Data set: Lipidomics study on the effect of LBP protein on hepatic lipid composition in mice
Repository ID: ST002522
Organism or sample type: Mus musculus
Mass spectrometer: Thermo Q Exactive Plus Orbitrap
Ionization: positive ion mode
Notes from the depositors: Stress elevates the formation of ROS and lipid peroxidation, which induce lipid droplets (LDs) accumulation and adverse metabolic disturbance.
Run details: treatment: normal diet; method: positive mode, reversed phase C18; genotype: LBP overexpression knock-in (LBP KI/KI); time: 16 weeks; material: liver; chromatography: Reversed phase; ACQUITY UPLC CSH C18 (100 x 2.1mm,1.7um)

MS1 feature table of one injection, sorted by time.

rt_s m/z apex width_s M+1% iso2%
711 830.652 3.4e5 6 61 -
711 889.643 1.5e5 8 - -
711 808.670 1.2e5 6 - -
712 667.531 2.0e6 7 48 11
712 758.573 1.3e6 6 46 -
712 760.589 1.2e6 6 45 -
712 662.576 1.1e6 7 45 -
712 786.605 1.1e6 6 50 -
712 852.806 8.9e5 6 60 -
712 840.652 8.0e5 8 59 16
712 806.572 8.0e5 6 - -
712 782.572 7.1e5 6 44 -
712 857.761 6.2e5 6 58 -
712 880.837 5.8e5 6 57 -
712 881.762 5.0e5 6 57 -
712 824.775 4.4e5 6 62 -
712 784.587 4.2e5 7 - -
712 808.586 4.2e5 6 - -
712 879.747 4.0e5 8 - -
712 829.730 3.8e5 7 - -
712 885.793 2.8e5 10 - -
712 653.516 2.8e5 7 - -
712 850.790 2.6e5 8 - -
712 666.584 1.6e5 6 - -
712 862.634 1.6e5 6 - -
712 813.687 1.1e5 6 - -
712 627.540 8.8e4 15 - -
714 683.505 6.5e5 7 41 -
714 780.636 9.5e4 25 - -
715 802.637 1.2e6 7 48 -
715 772.590 1.0e6 7 48 -
715 876.806 7.6e5 7 57 -
715 804.594 6.3e5 7 50 -
715 874.790 5.4e5 8 - -
715 794.571 3.6e5 7 40 -
715 805.683 3.5e5 7 45 -
715 603.500 2.8e5 7 - -
715 824.618 2.1e5 8 53 -
715 826.576 1.8e5 6 - -
715 866.668 1.6e5 13 50 -
715 863.632 1.4e5 8 - -
715 1281.848 1.2e5 11 75 -
715 848.558 9.3e4 6 - -
716 780.595 7.5e5 7 60 -
716 795.640 7.2e5 7 47 -
716 802.577 2.3e5 7 - -
716 649.521 2.0e5 6 - -
716 1265.853 1.8e5 6 71 -
716 816.553 1.6e5 10 - -
716 824.559 1.3e5 6 - -
716 1287.836 1.1e5 6 - -
718 596.602 1.4e5 13 - -
718 630.520 1.4e5 7 - -
719 748.626 6.0e5 8 54 16
721 587.551 1.2e5 25 - -
722 565.570 1.3e5 24 40 -
722 372.884 1.2e5 43 - -
724 799.674 8.7e5 7 48 13
724 876.806 5.0e5 4 64 -
724 874.791 3.7e5 4 - -
724 304.896 3.5e5 60 - -
724 821.656 2.0e5 7 - -
725 686.577 1.3e6 7 41 -
725 707.506 8.6e5 6 51 -
725 774.640 4.8e5 7 54 -
725 567.622 4.0e5 7 39 -
725 581.638 3.5e5 7 - -
725 717.545 2.5e5 7 - -
725 524.555 2.4e5 6 - -
725 1206.799 2.3e5 11 60 -
725 738.629 2.2e5 14 50 -
725 1189.773 1.2e5 15 67 -
726 743.584 4.0e5 12 50 -
726 538.570 3.8e5 7 52 -
726 824.658 3.6e5 7 50 -
726 806.611 3.4e5 7 52 -
726 502.499 2.7e5 7 - -
726 1211.755 1.8e5 11 70 -
726 424.899 1.5e5 31 - -
728 629.515 4.2e5 7 - -
728 782.609 2.3e5 6 - -
728 645.490 1.5e5 6 - -
728 440.871 1.1e5 54 - -
728 828.594 1.1e5 6 - -
728 759.558 9.5e4 7 - -
729 624.560 1.8e5 7 - -
729 828.651 1.5e5 18 - -
731 693.546 1.1e6 7 48 15
731 785.237 8.9e5 7 63 56
731 688.591 6.8e5 8 51 14
731 226.953 6.7e5 58 - -
731 709.521 3.9e5 7 - -
731 345.899 1.2e5 34 - -
731 295.958 1.1e5 61 - -
731 434.854 9.4e4 26 - -
732 655.531 2.6e5 8 39 -
732 216.924 1.5e5 32 - -
732 650.576 1.3e5 8 - -
732 671.505 1.1e5 6 - -
733 877.809 2.2e5 8 - -
